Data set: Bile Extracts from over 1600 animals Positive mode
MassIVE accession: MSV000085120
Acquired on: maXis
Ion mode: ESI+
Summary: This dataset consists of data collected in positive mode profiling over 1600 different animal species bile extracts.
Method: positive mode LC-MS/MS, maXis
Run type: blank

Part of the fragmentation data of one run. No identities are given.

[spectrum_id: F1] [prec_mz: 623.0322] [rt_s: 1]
289.944=9
290.930=6
329.956=6
331.957=11
349.968=5
351.956=9
353.957=5
373.957=5
391.976=5
393.970=24
413.977=18
414.957=5
415.970=16
455.986=26
457.984=9
475.991=25
477.990=43
478.982=7
540.007=100
541.010=15
558.018=34
623.032=98
END

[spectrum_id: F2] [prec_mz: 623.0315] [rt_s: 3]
269.935=6
287.946=6
289.945=7
290.928=5
291.943=6
311.950=5
331.956=12
351.958=11
353.954=6
393.971=24
413.975=18
415.975=16
455.988=22
457.975=5
475.992=21
477.989=37
478.992=6
494.000=5
540.005=100
541.009=12
558.015=36
623.031=96
END

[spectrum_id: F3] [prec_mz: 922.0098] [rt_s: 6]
301.083=6
301.139=23
302.144=7
449.956=5
646.027=6
677.971=7
922.017=100
END

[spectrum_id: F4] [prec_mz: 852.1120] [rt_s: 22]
231.036=12
231.083=100
232.087=8
249.953=5
432.056=5
457.024=5
477.006=5
495.003=5
591.017=7
643.915=7
644.009=79
645.034=6
698.035=5
716.037=5
809.044=5
END

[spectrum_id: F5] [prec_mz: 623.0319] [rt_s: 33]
125.994=5
287.947=5
289.944=7
290.927=5
291.939=6
331.954=15
333.949=5
351.956=8
353.954=7
393.972=22
395.966=5
413.977=15
415.973=17
455.987=23
457.979=6
475.993=26
477.988=39
478.987=6
540.006=100
541.007=12
558.017=33
623.030=88
END

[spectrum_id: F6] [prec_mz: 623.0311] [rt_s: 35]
125.995=4
269.937=6
287.950=6
289.945=7
331.953=11
333.946=5
349.962=5
351.958=7
353.955=7
393.971=24
395.967=5
413.977=15
415.969=15
455.987=21
457.983=8
475.991=23
477.989=38
478.987=6
540.005=100
541.011=11
558.016=33
623.031=98
END

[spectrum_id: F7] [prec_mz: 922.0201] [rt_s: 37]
301.089=5
301.142=25
922.007=100
END

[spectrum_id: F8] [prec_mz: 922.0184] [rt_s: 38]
104.113=6
301.129=21
643.985=7
650.886=4
790.007=5
922.014=100
END

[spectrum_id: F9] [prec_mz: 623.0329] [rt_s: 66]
125.993=4
287.945=6
289.941=7
290.929=5
291.935=4
331.953=14
333.950=5
351.956=8
353.957=6
373.959=6
393.967=26
413.974=15
415.972=16
455.991=22
457.986=8
475.992=20
477.992=41
478.991=7
540.005=100
541.010=14
558.018=39
623.030=92
END

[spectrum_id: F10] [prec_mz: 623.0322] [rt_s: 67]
125.992=4
274.936=5
287.949=5
289.947=6
290.928=6
291.938=6
331.951=14
351.960=10
353.955=6
393.966=22
413.977=13
415.974=13
455.985=24
457.975=6
475.993=24
477.986=36
478.974=5
540.006=100
541.008=11
558.014=35
559.017=7
623.031=98
END

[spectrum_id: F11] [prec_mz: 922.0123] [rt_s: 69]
277.023=5
301.136=20
304.991=6
563.160=6
644.016=10
922.019=100
END

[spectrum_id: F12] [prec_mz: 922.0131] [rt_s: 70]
301.146=19
302.148=5
644.003=8
922.021=100
END

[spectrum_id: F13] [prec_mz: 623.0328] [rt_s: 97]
204.975=5
269.937=5
289.944=11
290.926=6
331.952=13
333.953=5
349.965=5
351.960=13
353.954=8
373.961=6
393.967=25
413.977=19
415.972=16
455.987=22
457.985=8
475.991=26
477.988=44
478.986=5
540.007=100
541.009=15
558.015=34
623.030=96
END

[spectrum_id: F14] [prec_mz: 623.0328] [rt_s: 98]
287.946=5
289.945=7
290.928=7
291.939=5
311.950=5
329.957=5
331.953=13
351.961=7
353.957=6
393.969=27
395.962=5
413.974=17
415.974=16
455.987=21
457.979=7
475.995=24
477.989=43
478.990=6
540.005=100
541.012=10
558.016=38
623.031=92
END

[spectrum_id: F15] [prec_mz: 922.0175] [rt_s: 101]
301.138=43
302.122=6
644.000=7
922.013=100
END

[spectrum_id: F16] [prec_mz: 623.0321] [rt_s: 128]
245.938=4
289.942=9
291.942=5
311.949=5
331.952=9
333.945=5
351.960=9
353.954=4
393.969=28
395.966=6
413.976=13
414.968=4
415.972=14
455.985=20
457.985=6
475.991=25
477.986=34
478.992=6
540.005=100
541.009=14
558.018=36
623.031=89
END

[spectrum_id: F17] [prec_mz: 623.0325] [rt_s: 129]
125.991=4
287.945=7
289.939=7
291.935=4
292.923=4
329.959=5
331.952=14
351.953=8
393.971=22
395.964=6
413.976=14
415.969=13
455.985=21
457.982=5
475.995=24
477.986=42
478.974=4
540.004=100
541.004=10
558.018=34
559.020=5
623.032=85
END

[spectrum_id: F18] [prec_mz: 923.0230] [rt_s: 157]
301.072=100
301.139=18
302.032=5
302.077=17
302.141=8
303.078=13
422.937=4
461.966=3
600.491=4
789.921=5
923.019=18
END

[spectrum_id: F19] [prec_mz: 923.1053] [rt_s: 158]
146.076=2
226.029=3
300.980=4
301.072=100
301.144=12
302.006=4
302.079=22
302.120=3
303.072=6
565.947=2
643.989=2
677.956=3
896.992=2
END

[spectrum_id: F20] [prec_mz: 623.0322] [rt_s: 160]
269.935=6
287.945=5
289.941=9
290.932=5
291.939=4
331.949=11
351.957=7
353.955=5
373.961=5
391.978=5
393.972=18
413.971=14
415.971=15
455.989=21
457.980=8
475.995=23
477.989=42
478.987=4
540.006=100
541.007=12
558.016=32
623.032=86
END

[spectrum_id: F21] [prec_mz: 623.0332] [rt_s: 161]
269.937=5
287.944=5
289.943=8
331.952=16
333.948=5
351.957=9
353.956=4
393.968=23
395.966=4
413.978=13
415.973=18
455.989=23
457.984=8
475.994=23
477.987=39
478.992=5
539.883=6
540.006=97
541.006=17
558.017=32
559.020=5
623.033=100
END

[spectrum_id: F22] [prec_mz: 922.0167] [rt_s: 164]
130.019=5
300.968=6
301.070=24
301.136=17
649.141=5
922.018=100
END

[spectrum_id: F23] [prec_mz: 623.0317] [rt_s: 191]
204.978=5
269.938=6
274.932=5
289.940=9
331.953=11
351.959=8
352.941=5
373.967=5
391.966=5
393.972=28
413.976=16
415.971=17
455.985=21
457.984=9
475.994=21
477.987=42
478.985=5
540.005=99
541.015=14
558.019=34
559.017=5
623.033=100
END

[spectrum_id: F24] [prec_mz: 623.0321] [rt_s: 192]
287.951=6
289.939=7
290.925=5
311.952=4
331.953=11
351.959=10
353.955=5
373.962=5
393.968=25
395.969=5
413.978=16
415.970=12
455.988=20
457.978=6
475.993=21
477.989=44
478.986=6
540.007=100
541.010=15
558.017=36
559.013=5
623.034=99
END

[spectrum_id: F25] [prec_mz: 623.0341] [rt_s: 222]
125.992=6
269.938=6
289.939=7
290.924=5
331.955=16
333.945=6
351.960=10
353.956=6
373.961=5
393.970=27
395.964=7
413.975=21
415.972=18
455.985=23
475.992=23
477.987=40
478.991=7
540.006=90
541.008=16
558.019=35
559.020=6
623.033=100
END

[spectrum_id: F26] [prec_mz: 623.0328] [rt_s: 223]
287.948=6
289.944=7
311.951=6
331.953=12
351.964=10
352.949=6
373.963=6
391.980=5
393.968=24
413.975=14
415.968=13
416.951=5
455.985=23
457.984=9
475.993=24
477.989=43
478.983=7
540.003=100
541.016=14
558.019=39
559.012=5
623.032=95
END

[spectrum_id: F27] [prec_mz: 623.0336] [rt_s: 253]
125.994=5
269.940=5
289.943=7
290.926=5
309.955=5
331.957=14
351.960=9
352.946=6
373.963=5
393.971=21
395.968=5
413.977=16
415.969=16
455.982=16
457.986=6
475.993=22
477.987=36
478.976=6
540.006=98
541.008=12
558.017=31
623.034=100
END

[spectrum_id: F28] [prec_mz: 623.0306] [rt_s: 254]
125.994=5
287.947=6
289.943=7
290.926=5
331.951=15
351.958=10
373.966=5
391.976=5
393.970=22
413.979=16
415.967=18
416.964=6
455.980=20
457.981=7
475.993=25
477.988=44
478.995=6
540.007=100
541.006=11
558.017=38
559.007=6
623.034=90
END

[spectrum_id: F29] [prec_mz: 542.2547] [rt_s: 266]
147.952=2
148.003=4
150.003=3
161.118=2
223.993=2
395.248=2
398.693=2
414.273=4
485.255=2
524.250=2
542.250=100
END

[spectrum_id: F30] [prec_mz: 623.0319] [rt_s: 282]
287.948=6
289.944=8
311.949=5
329.958=5
331.952=14
333.950=5
349.962=4
351.961=9
353.953=5
373.966=5
393.970=27
413.978=17
415.970=16
455.989=20
457.984=8
475.995=26
477.988=38
478.989=4
540.005=100
541.006=13
558.017=39
623.031=96
END

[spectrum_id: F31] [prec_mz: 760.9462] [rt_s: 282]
126.029=3
148.009=3
201.164=4
339.262=7
382.203=4
464.146=3
464.280=100
465.284=33
466.280=11
482.291=18
483.300=7
484.291=4
486.263=39
487.267=11
488.265=6
500.293=3
504.273=42
505.275=10
506.276=5
522.285=77
523.292=25
524.292=8
END

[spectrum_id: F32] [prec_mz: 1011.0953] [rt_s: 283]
464.187=7
464.281=89
465.173=2
465.289=27
466.274=7
482.289=39
483.299=11
484.277=4
486.267=5
500.306=19
501.294=5
504.280=6
505.268=3
522.083=2
522.286=100
523.291=34
524.290=9
525.285=2
999.606=4
1000.563=3
1000.613=4
1002.632=2
END

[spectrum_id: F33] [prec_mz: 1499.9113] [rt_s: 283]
464.150=4
464.281=100
465.287=30
466.282=6
482.133=3
482.184=5
482.291=89
483.297=25
484.259=3
484.309=5
485.293=2
500.216=3
500.305=51
501.305=10
981.586=8
982.565=3
999.439=5
999.602=50
1000.615=25
1001.502=2
1001.605=10
1002.628=4
END

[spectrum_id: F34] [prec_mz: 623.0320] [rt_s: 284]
125.994=5
269.940=4
287.945=5
289.942=8
291.942=6
309.949=4
331.953=11
351.960=7
373.957=5
393.969=24
395.965=7
413.978=15
415.971=14
455.987=24
457.982=7
475.989=21
477.987=37
478.977=6
540.007=100
541.009=14
558.015=33
623.030=97
END

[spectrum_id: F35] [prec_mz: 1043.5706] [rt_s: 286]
464.282=11
466.265=3
482.301=3
486.240=5
486.285=3
504.207=2
504.272=2
505.189=3
505.271=3
522.215=3
522.284=30
523.304=11
524.269=4
544.138=6
544.270=100
545.171=5
545.269=33
546.177=3
546.273=7
547.271=3
967.509=4
1021.625=5
END

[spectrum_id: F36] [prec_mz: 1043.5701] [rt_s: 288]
225.155=4
464.250=4
464.283=4
486.277=3
487.271=4
504.269=6
505.261=5
522.285=7
523.290=6
538.284=3
544.121=3
544.266=100
545.276=41
546.167=3
546.232=3
546.268=19
607.247=3
1041.078=3
END

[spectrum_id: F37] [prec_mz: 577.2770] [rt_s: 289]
142.940=15
147.116=1
162.142=2
245.119=1
344.198=1
363.298=2
461.289=2
502.230=2
538.257=16
539.230=3
539.278=3
540.179=2
556.251=5
557.259=3
572.093=1
572.268=2
575.281=5
577.274=100
END

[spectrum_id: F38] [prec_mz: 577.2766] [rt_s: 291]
142.940=12
142.972=2
147.985=2
160.949=3
217.079=2
242.201=2
250.178=2
305.234=2
354.169=2
520.256=2
521.214=3
538.176=2
538.247=11
556.238=3
556.264=3
561.242=2
575.256=2
577.278=100
END

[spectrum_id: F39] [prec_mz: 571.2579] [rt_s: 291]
360.088=5
367.051=5
439.318=6
457.300=9
457.327=9
473.296=10
475.350=27
476.344=14
477.340=6
517.240=5
553.251=17
554.249=9
571.258=100
END

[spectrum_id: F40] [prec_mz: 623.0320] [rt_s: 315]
125.994=5
287.944=8
289.945=10
290.927=6
329.954=7
331.950=13
351.959=12
352.948=7
373.971=6
393.970=30
413.976=17
415.975=14
455.984=30
457.989=8
475.994=21
477.989=45
478.991=6
539.913=9
540.006=100
541.007=11
558.015=35
623.029=90
END

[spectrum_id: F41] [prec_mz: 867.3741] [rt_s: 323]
134.838=1
203.003=1
318.384=1
437.188=6
439.197=1
453.022=2
453.166=100
454.016=1
454.109=5
454.171=23
455.082=1
455.168=11
456.121=1
456.167=2
730.093=1
END

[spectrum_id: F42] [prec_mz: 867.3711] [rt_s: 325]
387.140=4
453.095=16
453.170=100
454.115=5
454.167=22
455.153=10
455.184=9
678.229=4
END

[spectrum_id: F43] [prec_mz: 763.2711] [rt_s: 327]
145.055=3
184.073=6
237.924=3
281.916=3
294.900=3
437.055=4
437.103=4
437.193=100
438.198=25
439.179=10
567.768=3
595.302=3
671.177=3
END

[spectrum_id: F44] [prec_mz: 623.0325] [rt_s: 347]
269.938=6
289.946=6
291.935=5
329.957=7
331.951=14
351.959=12
353.958=8
373.961=6
393.967=19
395.964=6
413.980=17
415.968=15
455.984=17
457.981=11
475.993=24
477.988=38
478.984=7
540.005=100
541.010=16
558.015=37
559.026=6
623.029=86
END

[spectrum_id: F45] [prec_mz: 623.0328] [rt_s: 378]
269.935=7
287.947=7
289.946=9
290.933=8
291.936=6
329.955=7
331.956=18
333.947=6
351.960=10
352.955=7
393.969=31
413.973=25
415.973=15
455.986=22
457.985=11
475.991=28
477.986=35
478.986=6
540.006=100
541.008=14
558.016=37
623.030=93
END

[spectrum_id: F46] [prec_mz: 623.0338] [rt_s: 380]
125.992=5
204.975=6
245.938=6
274.927=5
291.943=7
331.954=15
351.960=12
353.958=6
373.963=6
393.969=27
395.969=7
413.978=17
415.971=14
455.983=21
457.987=8
475.998=25
477.989=40
478.983=8
540.005=100
541.012=15
558.018=43
623.033=89
END

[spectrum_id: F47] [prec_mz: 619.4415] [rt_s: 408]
245.937=5
285.956=5
289.950=6
290.923=7
291.935=5
331.950=7
351.970=7
373.958=7
393.972=21
413.981=15
415.975=13
455.986=20
457.983=6
475.996=23
477.920=5
477.991=34
539.929=16
540.007=100
541.000=8
558.016=26
559.024=4
619.438=20
END

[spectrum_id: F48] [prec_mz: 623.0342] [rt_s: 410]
125.993=8
287.946=7
289.946=7
291.946=7
329.966=7
331.951=14
351.961=10
353.946=9
393.973=35
395.971=11
413.979=21
415.970=12
416.956=8
455.987=33
457.984=11
475.948=7
475.991=28
477.988=49
540.008=100
541.013=14
558.014=40
623.035=94
END

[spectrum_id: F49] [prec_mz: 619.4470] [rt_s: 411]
289.937=5
290.929=5
291.941=5
329.960=5
331.954=8
351.950=10
352.940=7
353.961=6
393.968=19
413.966=9
415.943=5
415.977=17
455.978=20
457.962=7
475.993=21
477.930=8
477.987=41
494.018=5
520.004=5
540.006=100
541.011=6
558.014=29
END

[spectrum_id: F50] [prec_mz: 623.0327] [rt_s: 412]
269.937=6
290.934=6
309.952=6
311.947=6
329.959=7
331.952=14
351.967=10
353.948=7
373.953=6
391.972=6
393.967=29
395.978=7
413.973=16
415.969=14
455.986=23
475.995=35
477.988=47
496.000=6
540.009=100
541.011=12
558.021=34
623.031=87
END

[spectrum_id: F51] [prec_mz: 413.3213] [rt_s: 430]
148.055=5
184.070=8
264.255=7
413.324=100
END

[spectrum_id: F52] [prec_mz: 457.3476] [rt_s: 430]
108.998=6
194.941=4
206.920=5
261.124=7
457.353=100
END

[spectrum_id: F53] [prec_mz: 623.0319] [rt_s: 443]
267.939=8
289.936=7
309.949=7
329.961=7
331.953=18
333.942=9
351.937=6
353.950=8
393.972=33
395.958=9
413.980=15
415.973=20
455.994=23
457.990=8
475.995=22
477.983=52
478.980=7
539.916=7
540.004=100
541.006=11
558.007=31
623.032=91
END

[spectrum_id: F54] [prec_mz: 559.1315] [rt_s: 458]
149.019=3
200.955=6
216.914=4
216.935=5
342.896=3
559.133=100
END

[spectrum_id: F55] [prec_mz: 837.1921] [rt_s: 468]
146.985=10
158.965=14
184.072=100
200.958=10
207.993=6
226.950=40
310.908=7
362.919=11
369.859=6
650.584=14
651.546=6
651.589=7
652.599=10
654.521=9
654.607=10
774.556=13
774.594=13
775.577=7
777.586=6
778.488=7
779.621=6
834.661=7
END

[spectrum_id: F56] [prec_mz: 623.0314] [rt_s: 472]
200.949=8
204.972=6
216.926=10
226.958=6
269.936=7
287.952=10
331.951=11
351.954=17
393.963=20
413.925=7
413.971=15
415.980=20
455.986=14
457.980=9
475.991=11
477.993=44
478.967=7
540.006=100
541.004=13
558.018=38
559.019=7
623.033=65
END

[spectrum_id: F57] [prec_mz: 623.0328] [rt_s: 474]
125.991=13
269.932=9
289.940=9
291.945=8
309.953=9
331.953=19
351.959=15
352.957=11
373.962=10
393.960=24
395.963=12
413.975=15
415.964=17
455.987=25
457.991=10
475.982=26
477.955=17
477.991=37
540.000=100
541.007=15
558.021=33
623.035=86
END

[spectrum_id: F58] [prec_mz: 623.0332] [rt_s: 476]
125.990=11
226.954=8
269.931=9
289.946=11
290.929=12
331.954=16
351.958=9
353.955=10
393.965=25
395.952=12
413.967=19
415.973=22
416.957=9
455.972=16
455.991=18
475.979=23
477.992=45
539.928=10
540.013=90
541.014=14
558.019=32
623.031=100
END

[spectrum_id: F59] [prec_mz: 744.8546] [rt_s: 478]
158.966=6
164.009=4
184.074=100
185.076=7
200.916=8
200.954=29
226.950=9
270.966=5
287.999=4
336.924=16
603.551=6
END

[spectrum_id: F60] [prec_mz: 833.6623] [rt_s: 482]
146.984=4
158.964=3
167.055=6
184.074=100
185.080=9
186.075=4
200.950=4
208.006=3
225.031=5
226.952=7
239.095=9
299.064=8
300.068=5
355.057=12
356.048=5
373.059=3
374.045=3
418.981=3
650.587=13
651.595=7
774.575=5
833.662=3
END

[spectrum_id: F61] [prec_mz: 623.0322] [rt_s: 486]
216.932=9
267.946=8
289.947=10
291.947=10
309.937=8
331.950=22
351.964=8
353.956=16
373.964=8
393.967=25
413.980=21
415.974=18
455.984=18
457.977=9
475.993=27
477.934=10
477.989=39
478.975=10
540.008=100
541.013=14
558.005=31
623.028=69
END

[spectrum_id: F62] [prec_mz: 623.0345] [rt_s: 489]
125.991=11
245.932=8
287.949=7
289.937=12
290.925=7
291.942=6
292.926=9
331.954=16
334.935=7
336.929=6
351.962=9
393.971=28
413.978=12
415.961=13
455.982=26
475.990=35
477.976=24
478.985=7
540.007=100
541.012=9
558.010=40
623.034=76
END

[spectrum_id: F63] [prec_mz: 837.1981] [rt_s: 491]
146.977=14
158.962=16
184.035=11
184.075=96
185.068=13
200.951=22
208.002=13
226.953=71
239.090=12
281.053=11
299.047=20
356.073=10
362.926=23
430.907=15
650.558=13
651.572=12
653.583=10
654.625=11
656.589=9
778.604=15
835.667=10
837.187=100
END
